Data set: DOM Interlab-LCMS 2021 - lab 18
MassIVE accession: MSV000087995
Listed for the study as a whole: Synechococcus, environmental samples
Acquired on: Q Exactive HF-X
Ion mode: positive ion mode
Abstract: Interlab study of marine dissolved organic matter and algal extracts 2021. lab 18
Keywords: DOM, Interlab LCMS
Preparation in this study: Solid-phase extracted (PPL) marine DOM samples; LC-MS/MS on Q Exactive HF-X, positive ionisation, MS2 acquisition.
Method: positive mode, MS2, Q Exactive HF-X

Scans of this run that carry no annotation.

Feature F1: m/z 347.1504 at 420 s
Top [>50%] at m/z 347.1470.
High [15-50%] at m/z 345.1679, 329.1746, 329.1381, 315.1216, 303.1581, 301.1426, 301.1180, 287.1272, 285.1487, 271.1329, 269.1174, 259.1333, 255.1379, 255.1014, 245.1174, 243.1379, 241.1224, 229.1223, 227.1067, 215.1068, 213.0913, 211.1120, 201.0911, 199.1120, 187.1120, 173.0963, 157.1012.
Mid [4-15%] at m/z 345.2616, 331.1543, 243.1015, 197.0961, 185.0963, 183.1172, 171.1169, 133.1013.

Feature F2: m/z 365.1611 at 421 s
Top [>50%] at m/z 365.1568.
High [15-50%] at m/z 363.1778, 363.1410, 349.1642, 347.1844, 347.1479, 333.1313, 331.1530, 317.1387, 315.1227, 305.1369, 303.1579, 301.1428, 289.1416, 287.1277, 285.1487, 273.1119, 271.1326, 269.1176, 259.1332, 245.1174, 243.1379, 241.1224, 231.1018, 229.1228, 227.1069, 215.1071, 213.0912, 203.1067, 201.0906, 199.1119, 187.1119, 185.0965, 175.0756, 173.0962, 157.1014.

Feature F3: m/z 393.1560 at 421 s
Top [>50%] at m/z 393.1524.
High [15-50%] at m/z 391.1726, 377.1590, 375.1802, 375.1423, 361.1256, 359.1478, 333.1315, 331.1530, 317.1372, 315.1581, 315.1227, 299.1276, 297.1492, 287.1273, 285.1487, 285.1125, 273.1120, 271.1329, 257.1172, 255.1379, 245.1172, 241.1222, 229.1221, 227.1070, 215.1068, 201.0913, 185.0963, 109.0650.
Mid [4-15%] at m/z 333.1674, 269.1176, 211.1116, 203.1071, 187.1119, 173.0960, 157.1012.

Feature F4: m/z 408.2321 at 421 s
Top [>50%] at m/z 408.2302.
Mid [4-15%] at m/z 391.1746, 391.1380, 389.1577, 375.1418, 373.1645, 359.1489, 347.1474, 345.1688, 331.1532, 331.1176, 329.1379, 315.1216, 313.1440, 301.1430, 299.1281, 297.1123, 289.1428, 287.1273, 285.1480, 273.1129, 271.1325, 269.1161, 261.1116, 259.1330, 257.1175, 255.1012, 245.1172, 243.1379, 243.1021, 227.1068, 215.1067, 213.0913, 205.0863, 189.0911, 109.0652.

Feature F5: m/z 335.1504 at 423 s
Top [>50%] at m/z 335.1463.
High [15-50%] at m/z 333.1674, 333.1309, 319.1531, 317.1733, 317.1377, 303.1213, 289.1432, 275.1274, 273.1487, 259.1332, 257.1174, 245.1177, 243.1019, 231.1379, 231.1020, 229.1226, 229.0864, 217.1226, 215.1069, 213.1274, 203.1068, 201.0913, 199.1119, 189.0913, 187.1117, 187.0967, 185.0963, 173.0963, 161.0962, 159.0805, 157.1013, 155.0704, 145.1013, 127.0756, 123.0443.

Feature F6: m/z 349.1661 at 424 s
Top [>50%] at m/z 349.1624.
High [15-50%] at m/z 347.1833, 347.1474, 331.1537, 317.1367, 303.1583, 289.1433, 289.1062, 287.1639, 287.1276, 285.1486, 273.1487, 273.1118, 271.1331, 259.1333, 257.1169, 245.1175, 243.1381, 243.1017, 231.1020, 229.1224, 217.1229, 215.1070, 213.0910, 203.1069, 201.0910, 199.1118, 189.0911, 187.1118, 185.0963, 183.1172, 173.0963, 171.1171, 159.1170, 157.1012, 135.0806.

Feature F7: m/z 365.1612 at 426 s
Top [>50%] at m/z 365.1572.
High [15-50%] at m/z 363.1786, 363.1407, 349.1649, 347.1849, 347.1480, 333.1314, 331.1533, 329.1746, 315.1226, 305.1374, 303.1582, 289.1430, 287.1282, 273.1123, 271.1330, 269.1176, 259.1335, 257.1171, 245.1173, 243.1384, 243.1017, 241.1225, 231.1018, 229.1229, 229.0863, 227.1064, 217.1224, 215.1073, 201.0912, 199.1122, 189.0912, 187.1120, 175.1119, 173.0963, 161.0964.

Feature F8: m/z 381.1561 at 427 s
Top [>50%] at m/z 381.1512.
High [15-50%] at m/z 379.1716, 365.1585, 363.1788, 363.1431, 347.1856, 347.1485, 333.1339, 331.1179, 319.1533, 305.1376, 303.1576, 303.1223, 289.1422, 287.1282, 285.1122, 275.1278, 271.0968, 261.1120, 259.1331, 245.1174, 243.1384, 243.1015, 241.1228, 231.1013, 229.1228, 227.1072, 217.1228, 215.1069, 205.0863, 201.0911, 199.1117, 187.1118, 173.0965, 145.1016, 107.0860.

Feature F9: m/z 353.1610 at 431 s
Top [>50%] at m/z 353.1574.
High [15-50%] at m/z 337.1638, 335.1466, 319.1533, 293.1385, 277.1436, 275.1279, 215.1069, 187.1121, 173.0964.
Mid [4-15%] at m/z 351.1777, 321.1310, 317.1385, 303.1230, 289.1438, 273.1483, 261.1123, 259.1330, 247.1333, 245.1176, 243.1015, 233.1175, 231.1382, 231.1021, 229.1225, 219.1018, 217.1225, 217.0860, 203.1070, 201.0913, 191.1071, 189.0912, 177.0912, 161.0963, 159.0804, 133.1015.

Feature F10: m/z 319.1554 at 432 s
Top [>50%] at m/z 319.1524, 219.1018.
High [15-50%] at m/z 317.1735, 317.1360, 301.1436, 287.1275, 273.1487, 261.1115, 259.1328, 259.0970, 257.1529, 257.1280, 251.1280, 245.1175, 243.1381, 243.1018, 241.1222, 237.1125, 231.1020, 227.1069, 217.1225, 215.1069, 213.1275, 203.1068, 201.0913, 199.1119, 191.1069, 187.1120, 185.0963, 173.0964, 171.1171, 159.0806, 157.1014, 145.1013, 137.0962, 137.0598.

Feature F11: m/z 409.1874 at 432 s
Top [>50%] at m/z 409.1839, 391.1744, 143.1181.
High [15-50%] at m/z 407.3265, 407.1686, 393.1908, 393.1519, 377.1582, 375.1792, 373.1642, 359.1484, 347.1478, 345.1685, 331.1527, 331.1166, 317.1373, 315.1591, 315.1223, 313.1429, 287.1261, 285.1479, 285.1115, 271.1328, 259.1331, 257.1175, 231.1016, 229.1227, 227.1062, 215.1068, 213.0914, 173.0965, 131.1181, 114.0918, 109.0653, 107.0858, 84.0814.

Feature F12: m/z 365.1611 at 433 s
Top [>50%] at m/z 365.1566.
High [15-50%] at m/z 363.1787, 363.1409, 349.1639, 347.1847, 347.1478, 333.1321, 331.1533, 319.1525, 317.1383, 315.1226, 305.1370, 303.1581, 289.1424, 287.1281, 273.1118, 271.1331, 269.1169, 259.1331, 257.1171, 245.1172, 243.1382, 241.1226, 231.1019, 229.1223, 227.1068, 217.1222, 215.1065, 213.0908, 203.1068, 201.0910, 199.1119, 187.1119, 185.0963, 173.0964, 157.1013.

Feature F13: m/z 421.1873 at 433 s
Top [>50%] at m/z 421.1835.
High [15-50%] at m/z 419.2055, 419.1682, 405.1885, 403.1748, 389.1590, 343.1551, 329.1367, 327.1584, 315.1577, 283.1326, 241.1228, 229.1227, 215.1062.
Mid [4-15%] at m/z 405.1543, 387.1799, 371.1492, 359.1850, 359.1489, 347.1487, 329.1020, 313.1426, 297.1483, 285.1483, 285.1119, 273.1119, 269.1169, 255.1016, 241.0860, 239.1065, 211.1120, 201.0909, 173.0958, 163.0759, 151.0754, 107.0859.

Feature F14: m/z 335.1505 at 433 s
Top [>50%] at m/z 335.1465.
High [15-50%] at m/z 333.1678, 319.1529, 317.1740, 317.1382, 303.1209, 301.1431, 289.1429, 275.1267, 275.0916, 273.1483, 259.1328, 257.1534, 257.1171, 247.1321, 245.1173, 243.1016, 233.1174, 231.1381, 231.1018, 229.1225, 217.1223, 217.0861, 215.1069, 213.1275, 201.0912, 199.1118, 189.0912, 187.1118, 185.0963, 173.0962, 171.1168, 159.1169, 157.1012, 157.0859, 107.0859.

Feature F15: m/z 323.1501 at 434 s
Top [>50%] at m/z 323.1469.
High [15-50%] at m/z 321.1677, 305.1375, 291.1218, 263.1276, 245.1173, 231.1016, 217.1223, 203.1067, 189.0910.
Mid [4-15%] at m/z 307.1526, 305.1741, 289.1429, 273.1119, 261.1484, 229.1224, 227.1067, 219.1015, 215.1068, 205.0859, 201.1274, 187.1118, 185.0963, 177.0909, 175.1118, 175.0754, 173.0962, 171.1167, 161.0960, 159.0806, 157.1013, 131.0857, 123.0807, 119.0857, 109.0651, 107.0860.

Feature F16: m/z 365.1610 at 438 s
Top [>50%] at m/z 365.1569.
High [15-50%] at m/z 363.1779, 363.1408, 349.1637, 347.1848, 347.1482, 333.1316, 331.1534, 319.1523, 305.1373, 303.1586, 289.1429, 287.1273, 285.1479, 273.1125, 271.1329, 269.1177, 259.1333, 245.1180, 243.1378, 243.1019, 241.1221, 231.1017, 229.1227, 227.1066, 217.1224, 215.1064, 213.1275, 213.0906, 203.1072, 201.0912, 199.1118, 189.0913, 187.1118, 185.0962, 171.1167.

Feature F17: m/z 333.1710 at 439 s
Top [>50%] at m/z 333.1674.
High [15-50%] at m/z 331.1525, 315.1583, 315.1225, 301.1422, 301.1064, 287.1640, 287.1275, 275.1273, 273.1485, 273.1122, 271.1322, 259.1326, 257.1168, 255.1370, 255.1013, 245.1159, 243.1381, 243.1017, 231.1019, 229.1211, 227.1066, 215.1067, 213.1276, 213.0911, 211.1118, 201.0912, 199.1117, 189.0912, 187.1117, 185.0962, 183.1169, 173.0962, 171.1169, 157.1014, 145.1012.

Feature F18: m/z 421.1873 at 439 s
Top [>50%] at m/z 421.1836.
High [15-50%] at m/z 419.2048, 419.1678, 403.1750, 343.1541, 283.1329.
Mid [4-15%] at m/z 389.1591, 387.1826, 385.1654, 371.1497, 357.1682, 345.1688, 345.1314, 329.1377, 315.1593, 313.1441, 299.1270, 297.1486, 287.1268, 285.1485, 285.1120, 267.1371, 255.1381, 255.1015, 241.1225, 227.1067, 225.1277, 215.1077, 201.0909, 197.0961, 177.0909, 173.0961, 157.1014, 133.1011, 123.0806, 119.0858.

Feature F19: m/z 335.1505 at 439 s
Top [>50%] at m/z 335.1465.
High [15-50%] at m/z 333.1678, 333.1316, 319.1534, 317.1736, 317.1378, 303.1215, 301.1432, 289.1429, 275.1276, 273.1488, 273.1124, 259.1328, 257.1172, 243.1375, 243.1016, 231.1379, 231.1007, 229.1225, 227.1068, 217.1225, 217.0862, 215.1070, 213.1276, 203.1067, 201.0911, 199.1119, 189.0911, 187.1120, 173.0963, 171.1171, 161.0962, 159.1169, 157.1013, 145.1012, 119.0858.

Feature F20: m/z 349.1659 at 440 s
Top [>50%] at m/z 349.1621.
High [15-50%] at m/z 347.1837, 347.1468, 331.1538, 317.1370, 315.1582, 303.1586, 289.1429, 289.1068, 287.1273, 273.1487, 273.1120, 271.1328, 271.0970, 259.1332, 257.1170, 245.1173, 243.1378, 243.1017, 231.1018, 229.1225, 229.0859, 227.1431, 227.1066, 215.1070, 213.0910, 211.1118, 203.1067, 201.0910, 199.1118, 187.1119, 185.0963, 173.0963, 171.1170, 161.0961, 157.1012.

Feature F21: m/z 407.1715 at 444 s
Top [>50%] at m/z 407.1680.
High [15-50%] at m/z 405.1887, 405.1542, 389.1587, 373.1646, 347.1465, 329.1373, 327.1593, 253.1223.
Mid [4-15%] at m/z 391.1752, 389.1961, 375.1429, 345.1684, 331.1533, 329.1736, 313.1430, 301.1433, 287.1288, 283.1332, 271.1319, 269.1168, 255.1013, 241.1222, 233.1172, 227.1068, 215.1067, 211.1124, 199.1116, 187.1120, 185.0962, 161.0962, 159.0805, 151.0755, 119.0858, 109.0653, 107.0859.

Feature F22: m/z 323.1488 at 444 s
Top [>50%] at m/z 323.1465.
Mid [4-15%] at m/z 321.1670, 307.1534, 305.1745, 305.1499, 291.1224, 290.1011, 277.1432, 263.1275, 263.0912, 258.1122, 247.1331, 247.0961, 245.1172, 231.1017, 221.1172, 219.1021, 217.1224, 217.0858, 215.1069, 203.1069, 203.0704, 201.1274, 201.0908, 189.0912, 187.1120, 177.0910, 175.0755, 173.0963, 161.0962, 159.1171, 159.0807, 157.1012, 147.0803, 135.0805, 109.0651.

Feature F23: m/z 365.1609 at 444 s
Top [>50%] at m/z 365.1559, 332.2218.
High [15-50%] at m/z 363.1779, 363.1415, 349.1637, 347.1845, 347.1474, 333.1321, 331.1533, 305.1366, 303.1589, 289.1431, 287.1278, 273.1122, 271.1323, 259.1328, 257.1172, 245.1175, 243.1380, 241.1227, 231.1382, 231.1013, 229.1226, 227.1067, 217.1224, 215.1068, 203.1068, 201.0913, 199.1117, 189.0915, 187.1120, 185.0963, 175.0757, 173.0960, 161.0962, 157.1014.

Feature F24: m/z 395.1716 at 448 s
Top [>50%] at m/z 395.1673, 69.0342.
High [15-50%] at m/z 393.1891, 379.1748, 377.1955, 377.1586, 361.1642, 345.1324, 335.1457, 333.1689, 317.1375, 303.1215, 301.1438, 289.1431, 285.1122, 283.1331, 275.1283, 273.1487, 271.1328, 257.1174, 255.1384, 245.1173, 243.1015, 229.1225, 215.1069, 203.1068, 201.0913, 199.1120, 191.1067, 189.0910, 173.0965, 161.0966, 155.0704, 123.0806, 119.0858, 109.0652.

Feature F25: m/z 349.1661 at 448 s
Top [>50%] at m/z 349.1616.
High [15-50%] at m/z 347.1831, 347.1469, 331.1893, 331.1535, 317.1374, 303.1584, 289.1431, 289.1065, 287.1273, 285.1483, 273.1487, 273.1120, 271.1328, 257.1170, 245.1176, 243.1382, 243.1018, 231.1019, 229.1224, 227.1069, 215.1069, 213.1277, 213.0912, 203.1068, 201.1275, 201.0912, 199.1119, 187.1119, 173.0964, 171.1170, 159.1171, 157.1011, 156.1020, 123.0807, 107.0859.

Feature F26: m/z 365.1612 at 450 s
Top [>50%] at m/z 365.1566.
High [15-50%] at m/z 363.1778, 363.1397, 349.1642, 347.1838, 347.1474, 333.1322, 331.1529, 319.1523, 315.1223, 305.1372, 303.1582, 301.1429, 289.1435, 287.1632, 287.1278, 285.1484, 273.1122, 271.1331, 259.1329, 245.1174, 243.1381, 243.1018, 231.1019, 229.1221, 227.1069, 217.1225, 213.0911, 203.1070, 201.1274, 201.0912, 199.1119, 185.0963, 173.0964, 157.1013, 145.1012.

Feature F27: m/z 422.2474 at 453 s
Top [>50%] at m/z 422.2454.
Low [<4%] at m/z 405.1908, 403.1757, 391.1385, 389.1597, 343.1524, 313.1070, 308.1770, 285.1483, 285.1118, 283.1329, 257.1173, 245.1171, 243.1012, 227.1061, 215.1066, 197.1324, 185.1328, 171.1171, 168.1017, 164.1073, 159.1167, 159.0804, 157.1010, 145.1013, 133.1012, 131.0858, 127.0311, 121.0649, 119.0857, 107.0858, 105.0702, 95.0859, 93.0704, 91.0547, 79.0548.

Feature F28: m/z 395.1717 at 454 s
Top [>50%] at m/z 395.1659.
High [15-50%] at m/z 393.1869, 379.1745, 377.1952, 377.1583, 363.1429, 361.1638, 359.1857, 345.1335, 335.1467, 333.1679, 331.1522, 317.1742, 317.1381, 315.1596, 303.1227, 301.1429, 289.1434, 285.1124, 275.1274, 271.1331, 261.1131, 259.1332, 257.1172, 243.1372, 243.1019, 241.1225, 229.1221, 215.1066, 203.1067, 201.0911, 199.1119, 173.0962, 151.0754, 123.0809, 109.0651.

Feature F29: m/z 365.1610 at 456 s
Top [>50%] at m/z 365.1563.
High [15-50%] at m/z 363.1783, 363.1397, 349.1640, 347.1847, 347.1462, 333.1317, 331.1534, 315.1225, 305.1365, 303.1585, 291.1227, 289.1429, 287.1277, 285.1486, 273.1120, 259.1330, 245.1172, 243.1379, 231.1017, 229.1224, 227.1068, 217.1223, 215.1068, 213.1270, 203.1066, 201.0910, 199.1119, 189.0910, 187.1119, 173.0961, 171.1170, 161.0960, 157.1013, 154.1228, 145.1012.

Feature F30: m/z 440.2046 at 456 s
Top [>50%] at m/z 407.1700, 393.1531, 349.1279, 333.1322, 301.1433, 299.1280, 287.1275, 285.1485, 275.1271, 271.1327, 261.1117, 257.1167, 253.1223, 245.1174, 241.1217, 229.0858, 227.1065, 219.1013, 215.1064, 203.1068, 193.0856, 191.1065, 189.0909, 187.1116, 185.0962, 179.0700, 173.0961, 167.0702, 165.0910, 159.0804, 135.0804, 123.0806, 109.0650, 107.0858, 95.0860, 83.0497.

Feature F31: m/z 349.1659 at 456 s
Top [>50%] at m/z 349.1626.
High [15-50%] at m/z 347.1838, 347.1470, 333.1690, 331.1903, 331.1536, 317.1377, 315.1583, 303.1586, 289.1431, 289.1064, 287.1639, 273.1487, 271.1328, 257.1171, 245.1173, 243.1379, 243.1017, 231.1019, 229.1224, 229.0860, 227.1069, 217.1226, 215.1069, 211.1118, 201.0911, 185.0963, 173.0963, 161.0961, 159.0806, 157.1012, 145.1013.
Mid [4-15%] at m/z 225.1275, 213.1274, 213.0911, 201.1275.

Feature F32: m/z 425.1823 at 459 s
Top [>50%] at m/z 425.1781, 423.1646, 409.1853, 407.1696, 391.1742, 389.1952, 389.1602, 377.1592, 375.1438, 359.1491, 347.1479, 331.1534, 329.1378, 317.1372, 315.1221, 303.1587, 287.1274, 285.1489, 273.1117, 271.1328, 269.1170, 257.1170, 245.1173, 231.1018, 229.1224, 215.1071, 203.1066, 201.0911, 193.0864, 189.0911, 163.0753, 159.1170, 157.1012, 119.0856, 107.0859, 83.0498.

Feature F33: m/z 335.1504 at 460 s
Top [>50%] at m/z 335.1466.
High [15-50%] at m/z 333.1678, 319.1530, 317.1737, 317.1380, 303.1577, 303.1218, 289.1432, 275.1642, 275.1280, 273.1488, 261.1122, 259.1332, 257.1536, 257.1172, 243.1019, 233.1164, 231.1017, 229.1226, 217.1226, 215.1070, 213.1276, 203.1066, 201.0913, 199.1117, 187.1118, 185.0963, 175.1119, 173.0962, 171.1169, 161.0962, 159.1169, 159.0806, 157.1013, 145.1013, 119.0858.

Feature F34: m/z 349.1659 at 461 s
Top [>50%] at m/z 349.1623.
High [15-50%] at m/z 347.1837, 347.1471, 333.1688, 331.1899, 331.1534, 317.1375, 303.1588, 289.1430, 289.1057, 287.1639, 275.1280, 273.1485, 273.1111, 271.1331, 257.1172, 245.1175, 243.1380, 231.1020, 229.1225, 227.1068, 217.1225, 215.1069, 213.0912, 203.1067, 201.0910, 199.1118, 187.1120, 173.0962, 171.1168, 161.0961, 159.0805, 157.1013, 145.1013, 137.0598, 133.1012.

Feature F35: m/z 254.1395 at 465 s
Top [>50%] at m/z 254.1433, 198.0808.
Mid [4-15%] at m/z 200.0766, 199.0852.
Low [<4%] at m/z 91.0330.

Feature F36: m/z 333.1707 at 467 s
Top [>50%] at m/z 333.1678.
High [15-50%] at m/z 331.1891, 331.1525, 315.1591, 301.1433, 287.1642, 275.1268, 273.1485, 273.1124, 271.1335, 265.1438, 259.1329, 257.1534, 257.1170, 255.1376, 255.1018, 245.1174, 241.1221, 233.1175, 229.1224, 227.1068, 217.1225, 215.1062, 213.1277, 213.0910, 205.1224, 199.1121, 198.1855, 187.1120, 185.0962, 173.0963, 171.1169, 159.0806, 157.1014, 149.0963, 145.1012.

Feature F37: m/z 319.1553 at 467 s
Top [>50%] at m/z 319.1524.
High [15-50%] at m/z 317.1742, 317.1374, 301.1436, 287.1277, 273.1487, 259.1330, 259.0964, 257.1536, 245.1174, 243.1378, 241.1224, 228.2324, 227.1068, 215.1069, 213.1276, 201.0911, 199.1119, 187.1119, 185.0964, 173.0963, 171.1170, 91.0548.
Mid [4-15%] at m/z 303.1591, 261.1115, 231.1382, 231.1020, 229.1226, 217.1225, 213.0912, 201.1275, 189.0911, 185.1326, 159.1169, 157.1014, 133.1013.

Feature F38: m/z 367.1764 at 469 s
Top [>50%] at m/z 367.1727.
High [15-50%] at m/z 349.1632.
Mid [4-15%] at m/z 365.1934, 365.1552, 351.1791, 335.1466, 333.1693, 331.1533, 317.1382, 307.1538, 305.1737, 303.1599, 289.1433, 275.1277, 273.1486, 271.1330, 257.1176, 247.1327, 247.0961, 243.1380, 231.1020, 229.1227, 217.1227, 215.1068, 203.1070, 201.0915, 199.1117, 189.0914, 187.1120, 173.0962, 161.0962, 159.0805, 157.1013, 123.0807, 109.0652, 107.0860.

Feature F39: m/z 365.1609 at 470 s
Top [>50%] at m/z 365.1567.
High [15-50%] at m/z 363.1781, 363.1397, 349.1639, 347.1847, 347.1472, 333.1332, 331.1538, 317.1381, 315.1229, 305.1370, 303.1583, 289.1423, 287.1639, 287.1274, 285.1492, 273.1485, 273.1122, 271.1330, 259.1332, 245.1176, 243.1384, 241.1223, 231.1021, 229.1226, 227.1068, 215.1070, 213.0912, 203.1067, 199.1120, 187.1119, 185.0961, 173.0963, 171.1168, 161.0961, 109.0652.

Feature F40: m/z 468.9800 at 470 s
Top [>50%] at m/z 468.9781.
High [15-50%] at m/z 174.0677.
Mid [4-15%] at m/z 175.0761, 169.0133, 168.0055.
Low [<4%] at m/z 467.1898, 467.1151, 433.1851, 419.1691, 403.1750, 342.0728, 341.0656, 327.0502, 326.9520, 325.0703, 324.0627, 315.1218, 300.9720, 285.1118, 271.1327, 245.1176, 209.1328, 191.1062, 186.0163, 181.0856, 170.0166, 169.0860, 159.0803, 147.0803, 145.1010, 121.1014, 109.0651, 107.0859, 95.0859, 93.0704, 85.0654.
